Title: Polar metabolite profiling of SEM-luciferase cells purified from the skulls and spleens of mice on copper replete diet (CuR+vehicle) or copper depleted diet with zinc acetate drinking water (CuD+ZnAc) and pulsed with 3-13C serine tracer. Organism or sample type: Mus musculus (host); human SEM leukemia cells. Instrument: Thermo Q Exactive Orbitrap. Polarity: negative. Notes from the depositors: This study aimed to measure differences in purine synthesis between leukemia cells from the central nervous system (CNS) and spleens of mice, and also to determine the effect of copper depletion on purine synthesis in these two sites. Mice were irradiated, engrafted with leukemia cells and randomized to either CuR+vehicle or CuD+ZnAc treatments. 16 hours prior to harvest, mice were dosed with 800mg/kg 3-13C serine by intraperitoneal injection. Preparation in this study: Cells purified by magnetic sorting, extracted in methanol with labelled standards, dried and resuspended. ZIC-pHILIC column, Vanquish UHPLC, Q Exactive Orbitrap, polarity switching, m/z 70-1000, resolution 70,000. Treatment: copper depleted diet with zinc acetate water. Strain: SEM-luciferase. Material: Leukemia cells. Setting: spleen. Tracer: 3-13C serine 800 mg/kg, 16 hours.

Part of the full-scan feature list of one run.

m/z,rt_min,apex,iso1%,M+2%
128.036,0.73,2.4e6,-,-
334.897,0.73,3.5e5,-,-
125.900,0.73,3.1e5,-,-
227.129,0.73,8.6e4,-,-
350.871,0.73,7.2e4,-,-
180.927,0.75,8.8e4,-,-
127.040,0.75,7.2e4,-,-
325.204,0.75,6.8e4,-,-
130.051,0.75,6.7e4,-,-
214.072,0.75,6.7e4,-,-
135.057,0.75,6.6e4,-,-
273.977,0.77,1.0e5,-,-
134.025,0.79,6.4e4,-,-
275.980,0.81,9.0e4,-,-
148.994,0.84,8.5e4,-,-
312.915,0.84,6.9e4,-,-
114.936,0.86,2.7e5,-,-
96.988,0.86,8.4e4,-,-
280.265,0.86,6.6e4,-,-
196.979,0.88,7.5e4,-,-
229.109,0.88,6.8e4,-,-
185.969,0.90,8.1e4,-,-
132.057,0.92,2.5e6,-,-
145.052,0.92,1.7e6,-,-
109.041,0.92,1.6e6,-,-
148.052,0.92,1.3e6,-,-
163.063,0.92,1.3e6,-,-
171.068,0.92,1.2e6,-,-
121.052,0.92,1.1e6,-,-
157.052,0.92,9.5e5,-,-
134.036,0.92,9.4e5,-,-
159.068,0.92,9.3e5,-,-
136.052,0.92,9.0e5,-,-
122.036,0.92,8.4e5,-,-
175.063,0.92,8.4e5,-,-
131.036,0.92,8.1e5,-,-
189.079,0.92,6.0e5,-,-
130.041,0.92,5.8e5,-,-
198.079,0.92,5.8e5,-,-
120.057,0.92,5.5e5,-,-
150.068,0.92,5.3e5,-,-
187.063,0.92,5.0e5,-,-
173.083,0.92,4.8e5,-,-
82.041,0.92,3.9e5,-,-
124.052,0.92,3.4e5,-,-
173.047,0.92,3.2e5,-,-
201.078,0.92,3.2e5,-,-
185.083,0.92,3.2e5,-,-
123.057,0.92,3.0e5,-,-
95.025,0.92,2.9e5,-,-
184.063,0.92,2.9e5,-,-
105.046,0.92,2.8e5,-,-
125.036,0.92,2.8e5,-,-
121.041,0.92,2.7e5,-,-
110.036,0.92,2.4e5,-,-
97.041,0.92,2.2e5,-,-
112.041,0.92,2.0e5,-,-
92.026,0.92,1.9e5,-,-
227.093,0.92,1.4e5,-,-
199.062,0.92,1.4e5,-,-
185.046,0.92,1.2e5,-,-
123.020,0.92,9.8e4,-,-
197.083,0.92,9.4e4,-,-
243.088,0.92,7.9e4,-,-
143.036,0.92,7.3e4,-,-
287.223,0.92,6.9e4,-,-
266.152,0.94,8.4e4,-,-
232.925,0.96,1.1e5,-,-
325.203,0.96,8.4e4,-,-
311.188,0.96,7.4e4,-,-
353.201,0.96,6.5e4,-,-
303.975,0.96,6.5e4,-,-
148.994,0.98,6.8e4,-,-
351.013,1.00,3.9e5,-,-
235.135,1.00,7.7e4,-,-
225.150,1.00,6.8e4,-,-
112.012,1.00,6.4e4,-,-
125.900,1.02,2.6e5,-,-
241.109,1.02,6.8e4,-,-
263.130,1.04,6.4e4,-,-
139.999,1.06,8.6e4,-,-
237.933,1.06,8.5e4,-,-
217.109,1.06,7.2e4,-,-
200.130,1.06,6.9e4,-,-
367.008,1.06,6.8e4,-,-
128.036,1.08,2.3e6,-,-
125.900,1.08,2.3e5,-,-
255.197,1.08,7.1e4,-,-
270.208,1.08,6.5e4,-,-
100.986,1.10,2.4e6,-,-
114.936,1.10,2.9e5,-,-
230.011,1.10,1.8e5,-,-
297.171,1.10,9.0e4,-,-
184.968,1.12,3.4e5,-,-
122.036,1.12,1.6e5,-,-
202.074,1.12,1.1e5,-,-
94.984,1.12,9.1e4,-,-
286.920,1.14,1.2e5,-,-
107.036,1.16,4.0e5,-,-
357.000,1.16,9.2e4,-,-
224.057,1.16,7.2e4,-,-
228.089,1.16,6.5e4,-,-
155.108,1.16,6.5e4,-,-
116.935,1.17,1.6e5,-,-
325.203,1.17,8.7e4,-,-
177.041,1.17,7.4e4,-,-
135.030,1.19,1.9e6,-,-
145.984,1.19,1.9e5,-,-
107.025,1.19,8.8e4,-,-
254.249,1.19,7.7e4,-,-
178.015,1.19,7.3e4,-,-
123.020,1.19,7.0e4,-,-
141.092,1.19,7.0e4,-,-
146.927,1.19,6.6e4,-,-
277.926,1.21,9.9e4,-,-
220.937,1.21,7.6e4,-,-
94.978,1.23,1.1e5,-,-
180.927,1.23,9.1e4,-,-
269.959,1.23,8.9e4,-,-
259.037,1.23,7.2e4,-,-
166.051,1.23,6.8e4,-,-
113.061,1.23,6.7e4,-,-
133.052,1.25,1.1e5,-,-
194.083,1.25,8.8e4,-,-
206.047,1.25,8.5e4,-,-
348.997,1.25,7.8e4,-,-
213.114,1.25,7.5e4,-,-
188.940,1.27,7.0e5,-,-
366.988,1.27,1.5e5,-,-
365.178,1.27,7.9e4,-,-
141.938,1.27,7.4e4,-,-
137.941,1.29,1.4e6,-,-
114.936,1.29,2.8e5,-,-
162.020,1.29,9.8e4,-,-
366.303,1.29,8.6e4,-,-
162.960,1.31,1.5e6,-,-
171.961,1.31,1.7e5,-,-
96.989,1.33,7.1e4,-,-
134.025,1.33,6.4e4,-,-
130.051,1.35,8.3e4,-,-
298.248,1.35,6.3e4,-,-
121.052,1.37,2.3e5,-,-
138.068,1.37,8.9e4,-,-
197.083,1.37,6.9e4,-,-
229.109,1.37,6.7e4,-,-
132.057,1.39,6.4e5,-,-
107.037,1.39,4.3e5,-,-
148.052,1.39,3.5e5,-,-
136.052,1.39,2.1e5,-,-
133.052,1.39,1.5e5,-,-
162.068,1.39,1.5e5,-,-
118.041,1.39,1.4e5,-,-
168.009,1.39,1.4e5,-,-
202.074,1.39,1.3e5,-,-
111.057,1.39,1.1e5,-,-
395.152,1.39,1.0e5,-,-
325.204,1.39,9.2e4,-,-
108.021,1.39,9.0e4,-,-
116.026,1.39,8.6e4,-,-
241.085,1.39,8.1e4,-,-
135.057,1.39,7.8e4,-,-
149.097,1.39,7.7e4,-,-
179.072,1.39,7.4e4,-,-
146.073,1.39,7.3e4,-,-
154.051,1.39,6.8e4,-,-
120.046,1.39,6.8e4,-,-
128.036,1.41,2.3e6,-,-
140.978,1.41,3.9e5,-,-
204.914,1.41,1.9e5,-,-
169.001,1.41,9.0e4,-,-
270.208,1.41,7.9e4,-,-
257.140,1.41,7.4e4,-,-
312.915,1.41,7.2e4,-,-
179.035,1.41,7.0e4,-,-
80.965,1.43,2.2e6,-,-
228.932,1.43,9.6e5,-,-
125.901,1.43,2.5e5,-,-
232.925,1.43,1.6e5,-,-
194.940,1.43,1.2e5,-,-
187.956,1.43,9.2e4,-,-
161.047,1.43,8.7e4,-,-
152.047,1.43,7.9e4,-,-
214.073,1.43,7.1e4,-,-
342.200,1.45,9.6e4,-,-
163.113,1.45,8.5e4,-,-
264.160,1.45,8.0e4,-,-
334.313,1.45,7.7e4,-,-
311.188,1.45,7.7e4,-,-
351.162,1.47,7.4e4,-,-
206.950,1.49,1.8e5,-,-
409.168,1.49,1.1e5,-,-
258.922,1.49,6.8e4,-,-
178.934,1.49,6.6e4,-,-
214.182,1.49,6.5e4,-,-
122.968,1.51,1.3e6,-,-
166.958,1.51,5.4e5,-,-
228.994,1.51,9.5e4,-,-
170.083,1.51,9.1e4,-,-
423.184,1.51,8.0e4,-,-
325.205,1.53,8.2e4,-,-
241.109,1.53,7.6e4,-,-
320.897,1.53,7.5e4,-,-
143.035,1.53,7.0e4,-,-
287.224,1.53,6.8e4,-,-
114.936,1.54,2.9e5,-,-
353.327,1.54,8.2e4,-,-
124.004,1.54,7.4e4,-,-
254.920,1.56,7.0e4,-,-
280.265,1.56,6.8e4,-,-
154.088,1.58,1.5e5,-,-
127.040,1.60,7.4e4,-,-
225.150,1.60,6.7e4,-,-
139.004,1.62,1.0e5,-,-
295.886,1.64,2.5e5,-,-
339.184,1.64,1.8e5,-,-
128.010,1.64,1.1e5,-,-
184.992,1.64,8.1e4,-,-
332.676,1.66,3.7e5,-,-
832.517,1.66,2.9e5,-,-
810.535,1.68,2.6e6,-,-
812.548,1.68,8.6e5,50,-
773.540,1.68,4.8e5,-,-
907.538,1.68,4.2e5,59,-
775.555,1.68,3.8e5,-,-
860.545,1.68,2.0e5,-,-
489.279,1.68,1.9e5,-,-
311.151,1.68,1.4e5,-,-
182.989,1.68,1.4e5,-,-
856.517,1.68,1.1e5,-,-
788.552,1.70,2.5e6,56,25
484.307,1.70,2.2e6,26,-
834.534,1.70,1.6e6,57,-
747.522,1.70,1.2e6,69,-
861.556,1.70,1.1e6,-,-
473.284,1.70,1.0e6,33,-
626.274,1.70,9.1e5,-,-
534.303,1.70,7.2e5,29,-
465.306,1.70,6.6e5,26,-
857.525,1.70,5.0e5,69,-
456.276,1.70,4.6e5,-,-
776.562,1.70,3.2e5,-,-
839.570,1.70,3.1e5,-,-
760.519,1.70,3.0e5,-,-
313.176,1.70,2.9e5,-,-
808.518,1.70,2.7e5,-,-
717.301,1.70,2.3e5,-,-
270.135,1.70,2.3e5,-,-
405.264,1.70,2.1e5,-,-
746.516,1.70,1.9e5,-,-
778.580,1.70,1.7e5,-,-
786.535,1.72,2.1e6,51,-
883.540,1.72,1.0e6,52,-
742.543,1.72,7.1e5,57,-
421.228,1.72,5.7e5,-,-
353.201,1.72,4.9e5,-,-
393.770,1.72,4.0e5,-,-
101.036,1.72,3.7e5,-,-
744.556,1.72,3.2e5,-,-
337.207,1.72,2.9e5,-,-
766.546,1.74,2.0e6,66,23
482.255,1.74,1.8e6,12,-
811.538,1.74,1.2e6,-,-
750.551,1.74,1.1e6,64,-
318.980,1.74,9.3e5,-,-
740.526,1.74,5.2e5,-,-
337.312,1.74,4.5e5,-,-
273.128,1.74,4.3e5,-,-
485.993,1.76,3.0e6,-,-
281.249,1.76,2.4e6,21,-
820.576,1.76,2.4e6,60,19
538.155,1.76,1.9e6,-,-
268.983,1.76,1.4e6,-,-
284.260,1.76,1.4e6,-,-
332.175,1.76,9.8e5,-,-
434.310,1.76,7.4e5,-,-
312.974,1.76,7.1e5,-,-
81.046,1.76,5.9e5,-,-
774.545,1.76,5.1e5,-,-
269.122,1.76,4.4e5,-,-
343.968,1.76,4.1e5,-,-
230.995,1.76,3.9e5,-,-
867.564,1.76,3.7e5,-,-
98.398,1.76,3.1e5,-,-
80.965,1.78,2.4e6,-,-
269.249,1.78,2.0e6,-,-
260.993,1.78,1.6e6,-,-
870.593,1.78,1.4e6,83,-
185.969,1.78,1.3e6,-,-
722.517,1.78,1.1e6,-,-
456.964,1.78,1.0e6,-,-
257.990,1.78,9.4e5,-,-
305.019,1.78,9.3e5,-,-
105.751,1.78,8.6e5,-,-
253.218,1.78,7.3e5,-,-
266.033,1.78,7.1e5,-,-
303.234,1.78,7.1e5,-,-
815.032,1.78,6.8e5,-,-
868.989,1.78,6.5e5,-,-
294.983,1.78,4.8e5,-,-
397.227,1.78,4.6e5,-,-
762.514,1.78,4.4e5,-,-
182.029,1.78,4.3e5,-,-
94.225,1.78,3.7e5,-,-
267.233,1.78,3.4e5,-,-
328.185,1.78,3.0e5,-,-
276.988,1.80,3.0e6,-,-
180.013,1.80,2.4e6,-,-
420.034,1.80,2.2e6,21,-
167.005,1.80,2.1e6,-,-
241.218,1.80,1.9e6,-,-
416.948,1.80,1.8e6,-,-
455.973,1.80,1.7e6,-,-
447.135,1.80,1.6e6,-,-
846.594,1.80,1.4e6,55,-
843.565,1.80,1.1e6,-,-
248.582,1.80,1.0e6,-,-
482.757,1.80,1.0e6,-,-
154.003,1.80,9.6e5,-,-
94.114,1.80,9.0e5,-,-
279.161,1.80,8.5e5,-,-
369.981,1.80,7.9e5,-,-
382.999,1.80,7.8e5,-,-
838.567,1.80,7.7e5,-,-
94.753,1.80,7.1e5,-,-
334.002,1.80,7.1e5,-,-
423.229,1.80,7.0e5,-,-
341.061,1.80,6.8e5,-,-
279.234,1.80,6.7e5,-,-
738.512,1.80,6.6e5,-,-
94.113,1.80,5.8e5,-,-
91.717,1.80,5.5e5,-,-
862.560,1.80,5.4e5,-,-
236.106,1.80,5.3e5,-,-
309.985,1.80,4.8e5,-,-
316.012,1.80,4.6e5,-,-
828.580,1.80,4.4e5,-,-
571.168,1.80,4.3e5,-,-
195.139,1.80,4.1e5,-,-
152.985,1.80,4.0e5,-,-
120.999,1.80,3.3e5,-,-
391.025,1.81,2.8e6,-,-
251.096,1.81,2.2e6,-,-
456.941,1.81,1.5e6,-,-
844.576,1.81,1.4e6,-,-
818.560,1.81,1.3e6,-,-
239.129,1.81,1.1e6,-,-
764.529,1.81,9.6e5,59,-
366.983,1.81,7.5e5,-,-
794.560,1.81,6.9e5,45,-
854.596,1.81,6.5e5,-,-
235.171,1.81,4.9e5,-,-
328.287,1.81,4.9e5,-,-
174.017,1.81,2.8e5,-,-
763.567,1.83,1.1e6,-,-
277.182,1.83,1.0e6,-,-
227.166,1.83,7.5e5,-,-
341.197,1.83,6.7e5,-,-
283.192,1.83,5.6e5,-,-
114.936,1.83,4.2e5,-,-
164.018,1.83,3.7e5,-,-
228.023,1.85,1.3e6,-,-
798.254,1.85,1.1e6,45,-
269.132,1.85,9.9e5,-,-
241.073,1.85,9.9e5,-,-
866.561,1.85,8.0e5,-,-
486.996,1.85,7.4e5,-,-
423.237,1.85,6.0e5,-,-
422.768,1.85,6.0e5,-,-
243.197,1.85,5.9e5,-,-
214.001,1.85,5.6e5,-,-
338.108,1.85,3.8e5,-,-
184.968,1.85,3.2e5,-,-
422.974,1.87,3.2e6,-,-
378.988,1.87,3.0e6,-,-
137.941,1.87,1.7e6,-,-
528.274,1.87,1.2e6,-,-
277.145,1.87,6.1e5,-,-
409.985,1.87,5.9e5,-,-
295.183,1.87,5.6e5,-,-
270.208,1.87,5.0e5,-,-
308.991,1.87,4.3e5,-,-
139.938,1.87,2.4e5,-,-
842.563,1.89,2.1e6,-,-
244.009,1.89,1.6e6,-,-
868.577,1.89,9.5e5,63,-
363.979,1.89,7.2e5,-,-
229.018,1.89,6.6e5,-,-
539.158,1.89,6.6e5,-,-
845.580,1.89,5.8e5,-,-
324.092,1.89,5.7e5,-,-
209.155,1.89,5.5e5,-,-
91.030,1.89,4.5e5,-,-
311.224,1.89,4.4e5,-,-
108.004,1.89,4.0e5,-,-
229.959,1.89,3.7e5,-,-
244.018,1.89,3.2e5,-,-
215.129,1.89,3.1e5,-,-
98.967,1.89,2.8e5,-,-
199.171,1.91,1.9e6,-,-
375.250,1.91,1.5e6,-,-
